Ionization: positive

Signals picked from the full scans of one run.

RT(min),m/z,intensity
4.52,715.130,2.4e1
4.52,100.510,1.5e1
4.54,596.167,3.9e1
4.57,757.195,5.6e1
4.57,114.969,1.6e1
4.57,111.517,1.2e1
4.58,112.959,1.6e1
4.59,787.211,5.0e1
4.59,110.020,2.0e1
4.59,143.959,1.8e1
4.59,609.191,1.8e1
4.59,316.225,1.7e1
4.62,111.983,2.7e1
4.62,117.934,1.9e1
4.63,100.507,1.4e1
4.64,595.161,4.7e1
4.64,193.087,1.5e1
4.65,543.187,4.2e1
4.65,521.186,3.4e1
4.65,154.989,2.4e1
4.65,137.059,1.7e1
4.66,669.163,2.4e1
4.66,609.177,2.0e1
4.67,186.959,5.3e1
4.68,596.167,2.7e1
4.68,156.968,1.4e1
4.68,788.208,2.7e1
4.68,182.972,2.5e1
4.68,313.145,1.7e1
4.68,169.974,1.5e1
4.69,141.962,5.3e1
4.70,331.159,5.8e1
4.71,100.506,1.5e1
4.72,464.129,5.7e1
4.72,112.957,1.9e1
4.72,158.004,1.5e1
4.74,154.969,1.3e1
4.74,186.956,5.9e1
4.74,655.187,3.7e1
4.75,433.011,1.4e1
4.76,344.254,1.8e1
4.77,115.964,1.9e1
4.79,143.963,1.6e1
4.80,577.152,3.6e1
4.80,169.978,2.5e1
4.82,112.954,1.2e1
4.83,111.984,2.7e1
4.83,159.961,1.6e1
4.84,143.958,1.6e1
4.85,428.070,4.6e1
4.85,1655.355,2.2e1
4.85,743.699,1.5e1
4.85,783.155,1.3e1
4.85,800.209,3.6e1
4.85,857.155,2.7e1
4.85,812.684,2.4e1
4.86,1594.346,3.2e1
4.86,1565.364,1.8e1
4.87,797.655,2.6e1
4.87,798.652,2.3e1
4.87,413.568,1.5e1
4.88,827.135,3.4e1
4.88,414.064,3.1e1
4.88,1597.321,1.5e1
4.89,648.081,5.2e1
4.89,565.143,1.3e1
4.90,142.966,1.3e1
4.90,625.171,2.1e1
4.90,143.961,1.6e1
4.91,385.126,5.0e1
4.92,851.263,2.5e1
4.93,186.958,6.0e1
4.93,145.931,2.1e1
4.93,158.000,1.8e1
4.94,115.963,2.4e1
4.95,112.957,1.9e1
4.96,182.191,4.5e1
4.96,159.963,1.6e1
4.97,141.959,6.0e1
4.97,577.152,4.9e1
4.97,578.142,1.3e1
4.98,671.180,4.3e1
4.98,741.188,2.1e1
4.98,581.140,1.6e1
4.98,112.961,1.6e1
4.99,700.174,1.8e1
5.01,110.018,2.2e1
5.01,154.988,2.1e1
5.01,171.992,1.8e1
5.01,158.009,1.6e1
5.02,510.228,2.2e1
5.03,569.311,3.6e1
5.03,371.202,2.2e1
5.04,738.108,3.7e1
5.04,701.175,1.9e1
5.04,112.956,1.1e1
5.05,771.225,3.7e1
5.06,139.992,1.5e1
5.09,348.084,1.4e1
5.10,112.961,1.8e1
